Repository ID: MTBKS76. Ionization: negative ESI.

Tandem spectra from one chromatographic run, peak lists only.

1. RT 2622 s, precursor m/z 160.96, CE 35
99.84 (0.027)
101.09 (0.043)
124.89 (0.593)
125.67 (0.029)
126.84 (0.043)
130.14 (0.044)
131.05 (0.085)
132.99 (0.037)
144.09 (0.037)
160.95 (1.000)

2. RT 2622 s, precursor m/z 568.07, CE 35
207.04 (0.246)
218.96 (0.034)
304.06 (0.191)
347.79 (1.000)
348.76 (0.059)
432.77 (0.039)
484.39 (0.042)
506.30 (0.033)
510.80 (0.038)
521.66 (0.044)

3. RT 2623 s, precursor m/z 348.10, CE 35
207.00 (0.939)
208.09 (0.112)
290.85 (0.296)
291.83 (0.032)
304.00 (1.000)
305.00 (0.179)
306.03 (0.025)

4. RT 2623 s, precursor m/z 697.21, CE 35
347.83 (0.392)
537.95 (0.257)
592.97 (0.442)
599.28 (0.708)
600.25 (0.175)
619.13 (0.368)
628.79 (0.178)
638.71 (0.200)
640.71 (0.231)
653.12 (1.000)

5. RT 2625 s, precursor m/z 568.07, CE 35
207.10 (0.165)
218.88 (0.037)
304.06 (0.117)
324.90 (0.032)
347.84 (1.000)
348.90 (0.024)
483.94 (0.024)
498.82 (0.027)
520.71 (0.047)
521.94 (0.057)

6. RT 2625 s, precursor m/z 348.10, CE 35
206.99 (1.000)
207.99 (0.125)
290.82 (0.265)
292.82 (0.021)
303.96 (0.909)
305.02 (0.149)

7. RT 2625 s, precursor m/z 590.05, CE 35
207.04 (0.893)
207.96 (0.172)
304.11 (1.000)
305.05 (0.300)
448.83 (0.928)
449.78 (0.249)
452.82 (0.164)
522.76 (0.879)
532.02 (0.883)
532.91 (0.257)

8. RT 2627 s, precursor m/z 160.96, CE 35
60.03 (0.029)
116.96 (0.022)
124.89 (0.615)
125.79 (0.015)
126.68 (0.016)
130.78 (0.081)
142.87 (0.044)
160.88 (1.000)

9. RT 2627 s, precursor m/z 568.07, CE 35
207.02 (0.200)
218.96 (0.067)
304.08 (0.228)
347.82 (1.000)
348.97 (0.043)
432.72 (0.037)
498.63 (0.027)
508.81 (0.037)
521.40 (0.045)
523.12 (0.040)

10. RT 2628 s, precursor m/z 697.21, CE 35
207.18 (0.223)
347.89 (0.707)
537.89 (0.364)
593.00 (0.288)
594.30 (0.210)
599.40 (1.000)
618.88 (0.564)
638.97 (0.700)
640.60 (0.279)
653.09 (0.529)

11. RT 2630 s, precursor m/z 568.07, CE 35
207.00 (0.144)
304.12 (0.114)
347.80 (1.000)
348.74 (0.036)
432.81 (0.042)
484.75 (0.032)
508.82 (0.022)
510.91 (0.038)
521.54 (0.044)
522.53 (0.050)

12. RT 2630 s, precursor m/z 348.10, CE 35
206.98 (0.936)
208.11 (0.115)
290.90 (0.252)
291.93 (0.027)
304.01 (1.000)
305.00 (0.180)

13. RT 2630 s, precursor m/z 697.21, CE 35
304.03 (0.265)
347.95 (1.000)
538.06 (0.422)
593.11 (0.404)
594.12 (0.274)
599.43 (0.528)
600.45 (0.413)
619.87 (0.269)
640.71 (0.679)
652.98 (0.611)

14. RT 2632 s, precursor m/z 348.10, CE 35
207.04 (1.000)
208.01 (0.116)
290.91 (0.260)
293.03 (0.026)
304.06 (0.945)
305.17 (0.180)

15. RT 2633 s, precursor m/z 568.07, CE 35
207.02 (0.250)
218.92 (0.032)
304.14 (0.125)
347.79 (1.000)
348.78 (0.035)
500.56 (0.040)
520.41 (0.044)
522.75 (0.041)
538.37 (0.031)

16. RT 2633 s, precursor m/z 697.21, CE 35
304.06 (0.314)
347.75 (1.000)
593.12 (0.741)
594.05 (0.414)
599.37 (0.648)
600.24 (0.386)
601.48 (0.372)
619.08 (0.444)
640.55 (0.360)
653.14 (0.658)

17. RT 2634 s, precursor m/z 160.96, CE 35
82.85 (0.015)
84.94 (0.038)
112.87 (0.022)
115.68 (0.060)
116.89 (0.026)
124.98 (0.383)
125.94 (0.029)
129.88 (0.028)
131.03 (0.063)
160.92 (1.000)

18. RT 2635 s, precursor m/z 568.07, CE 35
207.06 (0.195)
304.00 (0.201)
347.32 (0.090)
347.96 (1.000)
349.03 (0.049)
432.53 (0.040)
498.58 (0.049)
500.79 (0.053)
521.91 (0.048)
522.77 (0.077)

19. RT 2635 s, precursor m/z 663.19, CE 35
284.09 (0.095)
284.97 (0.066)
341.02 (0.039)
561.01 (1.000)
562.03 (0.202)
579.10 (0.067)
593.70 (0.070)
594.71 (0.037)
601.27 (0.759)
602.33 (0.131)

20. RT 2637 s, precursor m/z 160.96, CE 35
57.59 (0.032)
81.14 (0.025)
85.06 (0.020)
88.77 (0.028)
113.02 (0.040)
120.93 (0.036)
124.97 (0.429)
125.87 (0.050)
127.13 (0.067)
160.94 (1.000)

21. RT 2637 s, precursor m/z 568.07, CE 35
206.93 (0.155)
219.07 (0.048)
304.06 (0.161)
347.90 (1.000)
348.87 (0.055)
432.82 (0.048)
498.73 (0.035)
500.97 (0.105)
508.88 (0.028)
521.97 (0.036)

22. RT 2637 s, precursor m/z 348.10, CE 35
207.00 (0.987)
208.03 (0.119)
290.81 (0.264)
291.93 (0.026)
292.86 (0.041)
304.02 (1.000)
305.06 (0.182)

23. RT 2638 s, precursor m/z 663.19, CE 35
284.15 (0.042)
285.11 (0.076)
560.98 (1.000)
562.07 (0.217)
579.27 (0.107)
593.93 (0.049)
599.34 (0.037)
600.34 (0.083)
601.33 (0.715)
602.41 (0.202)

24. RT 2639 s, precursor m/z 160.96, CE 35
88.80 (0.020)
89.87 (0.043)
96.89 (0.100)
116.03 (0.073)
124.88 (0.393)
126.10 (0.060)
130.05 (0.051)
132.42 (0.029)
143.23 (0.023)
160.81 (1.000)

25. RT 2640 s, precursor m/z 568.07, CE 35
207.05 (0.133)
304.08 (0.093)
347.89 (1.000)
500.27 (0.024)
506.19 (0.034)
510.82 (0.021)
521.13 (0.025)
524.42 (0.034)
549.33 (0.021)

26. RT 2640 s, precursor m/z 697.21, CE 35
347.96 (1.000)
593.10 (0.843)
594.10 (0.480)
599.31 (0.852)
618.98 (0.427)
619.86 (0.366)
638.62 (0.463)
640.68 (0.472)
650.94 (0.581)
653.13 (0.658)

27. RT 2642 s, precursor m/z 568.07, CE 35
207.07 (0.262)
304.00 (0.136)
347.84 (1.000)
348.64 (0.094)
498.89 (0.026)
501.05 (0.026)
509.13 (0.031)
520.88 (0.032)
521.67 (0.024)
535.93 (0.021)

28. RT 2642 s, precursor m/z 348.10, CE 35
207.01 (1.000)
208.08 (0.127)
290.82 (0.259)
304.03 (0.979)
305.04 (0.199)

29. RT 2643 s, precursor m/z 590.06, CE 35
206.98 (0.564)
304.03 (0.975)
305.06 (0.179)
448.90 (1.000)
450.00 (0.199)
520.70 (0.203)
522.07 (0.293)
522.92 (0.526)
531.91 (0.891)
542.83 (0.183)

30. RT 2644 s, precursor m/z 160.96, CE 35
61.93 (0.075)
72.77 (0.048)
82.91 (0.097)
100.97 (0.068)
124.91 (0.942)
126.04 (0.061)
126.98 (0.053)
130.87 (0.056)
143.12 (0.071)
160.82 (1.000)

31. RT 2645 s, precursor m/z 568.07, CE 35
207.05 (0.195)
219.00 (0.041)
304.01 (0.232)
347.83 (1.000)
348.57 (0.041)
498.55 (0.036)
500.86 (0.037)
520.85 (0.035)
521.86 (0.050)
522.98 (0.054)

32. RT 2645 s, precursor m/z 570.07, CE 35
207.07 (0.141)
304.02 (0.156)
305.01 (0.064)
347.88 (1.000)
348.92 (0.275)
349.85 (0.094)
484.70 (0.060)
502.33 (0.067)
522.68 (0.068)
527.24 (0.182)

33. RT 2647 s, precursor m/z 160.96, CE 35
112.86 (0.046)
115.81 (0.063)
116.93 (0.050)
118.03 (0.040)
124.90 (0.591)
125.76 (0.022)
126.88 (0.021)
129.24 (0.032)
131.10 (0.117)
160.79 (1.000)

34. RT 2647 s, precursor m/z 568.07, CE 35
207.05 (0.146)
218.89 (0.050)
304.11 (0.121)
347.77 (1.000)
498.82 (0.034)
500.80 (0.057)
510.84 (0.051)
520.95 (0.043)
521.74 (0.038)
523.06 (0.034)

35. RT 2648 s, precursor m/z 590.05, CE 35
207.04 (0.784)
304.14 (0.730)
304.98 (0.163)
448.85 (1.000)
520.90 (0.168)
522.76 (0.852)
531.95 (0.788)
532.90 (0.120)
543.75 (0.152)
570.83 (0.115)

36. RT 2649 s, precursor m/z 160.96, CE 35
85.08 (0.023)
88.99 (0.021)
102.84 (0.035)
115.97 (0.026)
124.97 (0.569)
129.00 (0.036)
130.42 (0.025)
131.10 (0.097)
143.14 (0.059)
160.93 (1.000)

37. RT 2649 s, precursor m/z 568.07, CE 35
207.05 (0.242)
219.01 (0.051)
304.15 (0.262)
347.85 (1.000)
348.84 (0.053)
500.80 (0.031)
520.75 (0.030)
521.67 (0.033)
522.92 (0.035)
532.80 (0.026)

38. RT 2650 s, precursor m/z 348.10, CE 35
206.97 (0.957)
208.00 (0.144)
290.83 (0.285)
291.80 (0.031)
304.01 (1.000)
305.02 (0.168)

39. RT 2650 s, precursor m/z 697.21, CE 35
347.84 (0.849)
593.04 (0.960)
599.35 (1.000)
600.30 (0.248)
618.92 (0.519)
638.68 (0.347)
640.85 (0.258)
650.87 (0.340)
653.09 (0.812)
653.98 (0.303)

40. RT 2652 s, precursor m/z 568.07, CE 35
207.06 (0.097)
303.98 (0.150)
347.81 (1.000)
348.86 (0.051)
432.75 (0.022)
500.90 (0.061)
506.30 (0.029)
520.90 (0.022)
521.88 (0.079)

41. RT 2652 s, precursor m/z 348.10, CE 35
207.01 (1.000)
208.01 (0.115)
290.86 (0.315)
291.78 (0.020)
292.88 (0.041)
303.97 (0.990)
305.01 (0.206)

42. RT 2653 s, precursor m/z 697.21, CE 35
347.98 (0.872)
537.98 (0.725)
593.11 (0.822)
594.16 (0.405)
599.37 (0.756)
600.37 (0.489)
601.35 (0.426)
619.03 (0.716)
640.60 (0.567)
653.00 (1.000)

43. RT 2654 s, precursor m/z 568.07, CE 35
206.92 (0.194)
218.95 (0.044)
304.09 (0.109)
324.81 (0.030)
347.85 (1.000)
348.80 (0.039)
430.29 (0.025)
500.60 (0.030)
521.84 (0.036)
522.77 (0.047)

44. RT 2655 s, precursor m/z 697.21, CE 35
347.96 (1.000)
535.24 (0.283)
537.98 (0.443)
593.02 (0.504)
599.27 (0.559)
600.28 (0.370)
601.22 (0.354)
619.01 (0.418)
640.77 (0.424)
653.00 (0.505)

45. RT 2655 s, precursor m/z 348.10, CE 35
207.00 (0.952)
208.04 (0.121)
290.88 (0.286)
291.84 (0.024)
292.91 (0.025)
304.05 (1.000)
305.00 (0.199)

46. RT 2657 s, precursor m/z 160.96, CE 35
81.15 (0.045)
83.03 (0.041)
92.81 (0.060)
99.09 (0.029)
115.03 (0.041)
116.94 (0.059)
124.91 (0.467)
126.00 (0.065)
130.78 (0.059)
160.97 (1.000)

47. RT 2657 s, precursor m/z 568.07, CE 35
206.96 (0.281)
304.07 (0.175)
347.93 (1.000)
349.01 (0.034)
498.92 (0.044)
500.71 (0.082)
520.37 (0.041)
521.30 (0.049)
522.43 (0.036)
523.04 (0.032)

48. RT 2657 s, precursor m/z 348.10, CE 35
207.02 (1.000)
208.08 (0.142)
290.82 (0.271)
291.90 (0.022)
292.81 (0.029)
303.96 (0.963)
304.98 (0.224)
306.02 (0.023)

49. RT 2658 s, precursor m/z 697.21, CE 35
303.96 (0.300)
347.82 (0.576)
535.29 (0.184)
537.92 (0.354)
592.91 (0.511)
599.37 (0.465)
618.96 (0.420)
638.57 (0.203)
640.84 (0.244)
653.22 (1.000)

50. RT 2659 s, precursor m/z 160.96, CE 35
89.15 (0.034)
98.63 (0.049)
115.01 (0.031)
116.80 (0.043)
124.93 (0.440)
126.14 (0.042)
126.96 (0.047)
130.92 (0.203)
143.15 (0.084)
160.87 (1.000)

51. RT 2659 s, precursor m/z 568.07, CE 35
207.02 (0.232)
218.92 (0.042)
304.15 (0.195)
347.80 (1.000)
348.99 (0.030)
484.98 (0.030)
500.45 (0.054)
501.12 (0.027)
520.65 (0.028)
521.86 (0.074)

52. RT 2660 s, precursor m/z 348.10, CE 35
206.97 (1.000)
208.01 (0.142)
209.06 (0.030)
290.85 (0.251)
291.91 (0.024)
292.95 (0.077)
304.02 (0.981)
305.01 (0.225)
306.04 (0.045)

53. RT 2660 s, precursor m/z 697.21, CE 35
304.22 (0.182)
348.00 (0.546)
592.93 (0.560)
594.07 (0.274)
599.30 (0.662)
601.30 (0.296)
619.13 (0.372)
638.78 (0.366)
640.78 (0.300)
653.15 (1.000)

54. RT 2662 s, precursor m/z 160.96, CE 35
92.99 (0.057)
97.10 (0.134)
101.02 (0.051)
124.95 (1.000)
126.01 (0.048)
126.86 (0.044)
142.06 (0.023)
143.01 (0.051)
160.88 (0.983)

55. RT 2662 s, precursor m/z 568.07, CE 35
207.01 (0.110)
218.82 (0.032)
304.00 (0.146)
347.83 (1.000)
348.77 (0.028)
500.64 (0.040)
510.98 (0.027)
521.90 (0.120)
522.85 (0.040)
523.72 (0.023)

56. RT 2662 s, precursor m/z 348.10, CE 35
207.02 (1.000)
208.05 (0.116)
290.82 (0.272)
291.85 (0.024)
303.98 (0.956)
305.01 (0.207)

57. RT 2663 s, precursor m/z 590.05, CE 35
207.05 (0.489)
304.13 (0.872)
448.90 (1.000)
449.99 (0.139)
521.85 (0.278)
522.72 (0.388)
531.89 (0.581)
532.90 (0.215)
544.02 (0.151)
544.66 (0.148)

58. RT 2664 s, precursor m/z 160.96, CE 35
89.18 (0.053)
98.88 (0.039)
116.86 (0.140)
124.94 (0.507)
127.01 (0.027)
130.97 (0.047)
140.94 (0.037)
142.93 (0.047)
144.95 (0.059)
160.90 (1.000)

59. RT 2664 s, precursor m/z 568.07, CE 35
207.06 (0.153)
218.84 (0.033)
303.98 (0.112)
347.86 (1.000)
348.98 (0.054)
500.57 (0.036)
508.74 (0.024)
510.78 (0.035)
521.74 (0.049)
522.66 (0.024)

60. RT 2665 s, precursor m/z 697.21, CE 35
207.04 (0.164)
304.13 (0.186)
347.99 (0.711)
538.01 (0.210)
593.02 (0.363)
594.04 (0.296)
599.34 (0.478)
600.38 (0.384)
619.02 (0.389)
653.20 (1.000)

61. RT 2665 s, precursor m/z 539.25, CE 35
348.85 (0.030)
470.04 (0.025)
470.75 (0.022)
480.20 (0.022)
493.61 (0.028)
495.11 (1.000)
496.77 (0.025)

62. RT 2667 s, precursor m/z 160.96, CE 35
73.05 (0.037)
85.21 (0.040)
88.88 (0.153)
114.43 (0.062)
124.99 (0.869)
126.05 (0.071)
129.93 (0.040)
131.09 (0.054)
140.76 (0.035)
160.83 (1.000)

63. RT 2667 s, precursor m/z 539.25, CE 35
492.87 (0.036)
493.95 (0.024)
495.04 (1.000)
496.81 (0.022)

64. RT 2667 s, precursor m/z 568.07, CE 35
207.10 (0.116)
287.00 (0.024)
304.04 (0.124)
347.84 (1.000)
432.59 (0.032)
500.35 (0.021)
500.96 (0.083)
521.78 (0.038)
549.21 (0.022)

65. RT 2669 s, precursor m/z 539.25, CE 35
470.91 (0.020)
495.06 (1.000)

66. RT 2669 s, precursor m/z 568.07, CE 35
206.94 (0.189)
218.97 (0.035)
304.02 (0.156)
347.86 (1.000)
348.70 (0.032)
432.89 (0.037)
499.82 (0.036)
508.84 (0.035)
521.63 (0.093)
545.49 (0.030)

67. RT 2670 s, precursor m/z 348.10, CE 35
207.01 (0.962)
207.99 (0.116)
290.85 (0.287)
291.81 (0.023)
303.98 (1.000)
305.03 (0.172)

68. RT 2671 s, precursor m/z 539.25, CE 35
469.91 (0.022)
495.10 (1.000)
496.05 (0.021)

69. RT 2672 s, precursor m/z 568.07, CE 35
207.07 (0.229)
304.11 (0.147)
347.90 (1.000)
349.13 (0.047)
430.84 (0.038)
484.84 (0.035)
498.60 (0.034)
499.67 (0.041)
508.94 (0.030)
521.70 (0.086)

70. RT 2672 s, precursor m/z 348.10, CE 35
206.99 (0.925)
208.02 (0.121)
290.92 (0.245)
291.82 (0.025)
292.81 (0.046)
304.00 (1.000)
305.00 (0.185)

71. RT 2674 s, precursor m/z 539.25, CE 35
470.88 (0.032)
494.58 (0.181)
495.20 (1.000)

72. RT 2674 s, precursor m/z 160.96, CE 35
92.97 (0.023)
112.98 (0.069)
114.86 (0.025)
116.34 (0.093)
117.17 (0.026)
124.89 (0.477)
125.95 (0.053)
126.89 (0.038)
143.11 (0.040)
160.87 (1.000)

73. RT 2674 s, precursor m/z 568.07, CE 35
207.01 (0.189)
218.85 (0.039)
304.06 (0.177)
347.87 (1.000)
348.99 (0.078)
482.42 (0.022)
500.57 (0.041)
509.83 (0.026)
521.40 (0.056)
522.52 (0.107)

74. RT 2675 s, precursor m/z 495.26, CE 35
404.06 (0.145)
404.93 (0.042)
426.80 (0.039)
435.18 (1.000)
436.19 (0.206)
447.45 (0.028)
448.40 (0.041)
453.15 (0.421)
454.17 (0.100)
475.68 (0.027)

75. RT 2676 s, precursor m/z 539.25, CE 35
311.17 (0.028)
493.91 (0.044)
495.08 (1.000)
496.05 (0.031)

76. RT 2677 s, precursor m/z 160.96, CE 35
85.08 (0.028)
88.99 (0.022)
96.89 (0.039)
116.21 (0.054)
124.97 (0.652)
125.77 (0.039)
131.37 (0.069)
132.69 (0.019)
133.92 (0.034)
161.04 (1.000)

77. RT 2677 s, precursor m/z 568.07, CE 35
207.07 (0.208)
218.92 (0.029)
304.11 (0.144)
347.81 (1.000)
348.95 (0.044)
499.02 (0.046)
521.37 (0.081)
523.03 (0.032)

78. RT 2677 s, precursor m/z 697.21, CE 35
347.87 (1.000)
538.00 (0.406)
593.00 (0.876)
594.02 (0.489)
599.45 (0.575)
600.46 (0.506)
618.99 (0.496)
640.76 (0.314)
653.16 (0.727)
663.20 (0.343)

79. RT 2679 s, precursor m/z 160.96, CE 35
70.94 (0.017)
84.91 (0.023)
113.07 (0.019)
117.00 (0.017)
120.79 (0.019)
124.88 (0.319)
131.00 (0.164)
145.05 (0.033)
160.98 (1.000)

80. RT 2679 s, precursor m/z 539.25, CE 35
303.92 (0.032)
311.21 (0.074)
403.39 (0.042)
469.76 (0.039)
470.69 (0.037)
492.87 (0.051)
494.97 (1.000)
495.99 (0.058)
496.82 (0.049)
520.77 (0.046)

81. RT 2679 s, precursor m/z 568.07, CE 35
207.03 (0.313)
218.90 (0.059)
304.08 (0.182)
347.85 (1.000)
432.91 (0.031)
500.26 (0.053)
508.52 (0.027)
521.88 (0.056)
523.17 (0.029)
548.77 (0.032)

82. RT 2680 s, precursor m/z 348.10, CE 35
206.98 (0.980)
208.07 (0.116)
290.79 (0.292)
292.03 (0.031)
292.88 (0.060)
303.99 (1.000)
305.03 (0.221)
306.17 (0.030)

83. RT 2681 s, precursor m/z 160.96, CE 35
112.87 (0.071)
114.81 (0.027)
118.94 (0.028)
124.89 (0.386)
125.81 (0.012)
130.78 (0.023)
141.06 (0.049)
141.85 (0.032)
144.25 (0.020)
160.91 (1.000)

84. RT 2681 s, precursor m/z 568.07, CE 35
207.06 (0.223)
218.89 (0.041)
304.11 (0.149)
305.03 (0.030)
347.84 (1.000)
348.94 (0.066)
500.77 (0.034)
506.24 (0.029)
508.66 (0.024)
521.76 (0.063)

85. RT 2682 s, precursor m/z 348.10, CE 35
207.01 (0.990)
208.09 (0.115)
290.86 (0.241)
292.93 (0.035)
303.98 (1.000)
304.95 (0.188)

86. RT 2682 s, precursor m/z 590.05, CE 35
207.15 (0.320)
304.06 (0.552)
448.93 (1.000)
449.94 (0.140)
452.94 (0.091)
522.72 (0.739)
531.92 (0.334)
532.98 (0.110)
542.92 (0.199)
544.64 (0.085)

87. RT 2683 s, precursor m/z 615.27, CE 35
567.79 (0.044)
571.16 (1.000)
572.17 (0.108)
613.27 (0.021)

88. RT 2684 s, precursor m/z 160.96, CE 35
83.12 (0.052)
88.87 (0.055)
102.71 (0.042)
115.91 (0.040)
116.85 (0.030)
124.97 (0.726)
126.01 (0.041)
127.11 (0.022)
142.92 (0.040)
160.90 (1.000)

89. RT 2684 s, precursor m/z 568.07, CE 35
207.03 (0.265)
219.20 (0.032)
304.15 (0.181)
347.80 (1.000)
348.81 (0.034)
498.98 (0.050)
500.22 (0.068)
506.20 (0.045)
520.92 (0.043)
521.77 (0.061)

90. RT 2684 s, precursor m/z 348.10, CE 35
207.02 (0.970)
208.00 (0.124)
290.92 (0.267)
291.91 (0.028)
304.08 (1.000)
305.06 (0.172)

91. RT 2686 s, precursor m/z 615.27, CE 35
567.62 (0.023)
571.13 (1.000)
572.15 (0.076)

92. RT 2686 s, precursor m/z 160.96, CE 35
71.19 (0.027)
85.08 (0.081)
114.70 (0.059)
117.11 (0.029)
124.92 (0.566)
126.06 (0.034)
126.87 (0.030)
128.65 (0.055)
142.70 (0.032)
160.95 (1.000)

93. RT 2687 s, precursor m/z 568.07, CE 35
206.99 (0.157)
219.10 (0.029)
304.08 (0.150)
347.86 (1.000)
348.97 (0.038)
498.84 (0.043)
499.89 (0.024)
500.76 (0.024)
521.83 (0.062)

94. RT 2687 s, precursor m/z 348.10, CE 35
206.99 (1.000)
207.98 (0.118)
290.82 (0.300)
304.03 (0.950)
305.13 (0.199)

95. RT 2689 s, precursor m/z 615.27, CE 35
567.66 (0.045)
571.22 (1.000)
572.19 (0.096)

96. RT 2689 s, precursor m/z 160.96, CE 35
84.93 (0.038)
88.93 (0.049)
112.88 (0.031)
115.04 (0.027)
117.03 (0.027)
124.87 (0.681)
127.41 (0.021)
131.07 (0.025)
142.85 (0.025)
160.82 (1.000)

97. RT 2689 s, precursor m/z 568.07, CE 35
207.08 (0.189)
303.99 (0.174)
347.26 (0.065)
347.88 (1.000)
349.00 (0.039)
416.90 (0.025)
499.79 (0.027)
500.52 (0.052)
510.89 (0.025)
521.55 (0.047)

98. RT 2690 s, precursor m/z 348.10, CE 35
207.02 (1.000)
208.12 (0.106)
290.82 (0.298)
291.92 (0.024)
292.87 (0.045)
303.99 (0.939)
304.99 (0.190)

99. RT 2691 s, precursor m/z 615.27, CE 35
567.75 (0.024)
571.09 (1.000)
572.16 (0.057)

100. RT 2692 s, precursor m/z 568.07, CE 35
206.96 (0.202)
218.79 (0.026)
304.15 (0.214)
347.75 (1.000)
348.86 (0.032)
499.58 (0.042)
500.80 (0.052)
520.94 (0.030)
521.83 (0.046)
522.82 (0.062)

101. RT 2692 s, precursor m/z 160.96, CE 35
72.81 (0.089)
99.12 (0.059)
125.00 (0.381)
125.93 (0.216)
126.86 (0.053)
129.89 (0.049)
130.90 (0.142)
143.06 (0.069)
160.98 (1.000)

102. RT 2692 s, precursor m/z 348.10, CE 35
206.90 (0.956)
207.94 (0.111)
290.86 (0.291)
291.88 (0.024)
292.90 (0.064)
304.05 (1.000)
305.03 (0.210)

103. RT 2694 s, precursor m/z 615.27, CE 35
571.17 (1.000)
572.24 (0.047)

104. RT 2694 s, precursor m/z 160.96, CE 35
92.70 (0.032)
98.85 (0.021)
100.89 (0.027)
112.93 (0.036)
116.86 (0.093)
124.95 (0.670)
125.98 (0.027)
130.94 (0.162)
160.88 (1.000)

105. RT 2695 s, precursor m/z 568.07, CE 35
207.08 (0.183)
218.99 (0.062)
304.02 (0.202)
347.84 (1.000)
348.99 (0.043)
404.94 (0.024)
485.10 (0.022)
500.68 (0.044)
510.97 (0.024)
521.43 (0.075)

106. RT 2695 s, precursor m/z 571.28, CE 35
207.09 (0.213)
220.96 (0.150)
304.03 (0.177)
347.84 (1.000)
348.91 (0.211)
349.79 (0.086)
469.14 (0.198)
502.45 (0.076)
524.27 (0.113)
527.13 (0.279)

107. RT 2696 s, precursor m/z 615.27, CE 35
571.15 (1.000)
572.19 (0.057)

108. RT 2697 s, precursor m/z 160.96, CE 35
97.05 (0.107)
99.06 (0.053)
113.13 (0.060)
115.96 (0.083)
116.85 (0.024)
124.97 (0.509)
125.90 (0.097)
132.88 (0.039)
160.91 (1.000)

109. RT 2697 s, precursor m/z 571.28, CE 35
206.96 (0.195)
220.91 (0.097)
304.03 (0.114)
347.83 (1.000)
348.90 (0.338)
349.97 (0.164)
469.10 (0.260)
524.38 (0.071)
527.15 (0.254)
528.06 (0.081)

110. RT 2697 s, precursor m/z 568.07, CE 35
207.02 (0.168)
304.08 (0.164)
347.90 (1.000)
348.95 (0.036)
498.86 (0.023)
520.96 (0.025)
521.94 (0.032)
523.01 (0.035)

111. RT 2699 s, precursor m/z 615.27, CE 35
567.63 (0.021)
571.12 (1.000)
572.15 (0.071)

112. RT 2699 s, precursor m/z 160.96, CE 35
101.02 (0.039)
102.95 (0.044)
112.94 (0.044)
114.05 (0.053)
115.81 (0.070)
124.91 (0.616)
126.98 (0.045)
131.05 (0.062)
142.70 (0.108)
160.98 (1.000)

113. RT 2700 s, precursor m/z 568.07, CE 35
207.04 (0.182)
219.06 (0.035)
304.07 (0.208)
347.75 (1.000)
348.83 (0.031)
500.96 (0.050)
521.40 (0.037)
522.34 (0.045)

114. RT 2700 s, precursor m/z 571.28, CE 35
207.03 (0.198)
220.79 (0.093)
304.11 (0.084)
347.89 (1.000)
348.91 (0.156)
349.86 (0.090)
469.13 (0.103)
503.04 (0.080)
525.08 (0.086)
527.19 (0.393)

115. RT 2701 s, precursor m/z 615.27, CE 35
567.96 (0.023)
571.11 (1.000)
572.22 (0.075)

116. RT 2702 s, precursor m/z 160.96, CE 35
96.93 (0.073)
114.35 (0.023)
125.01 (0.440)
125.85 (0.072)
129.94 (0.031)
131.36 (0.028)
133.11 (0.018)
160.88 (1.000)

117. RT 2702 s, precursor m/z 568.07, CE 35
206.99 (0.242)
218.90 (0.045)
304.13 (0.131)
347.78 (1.000)
348.88 (0.036)
432.83 (0.035)
500.20 (0.043)
510.70 (0.030)
521.57 (0.066)
522.46 (0.056)

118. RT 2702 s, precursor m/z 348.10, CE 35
206.97 (0.995)
207.99 (0.139)
290.89 (0.284)
291.86 (0.028)
292.89 (0.029)
304.01 (1.000)
305.00 (0.206)
305.94 (0.021)
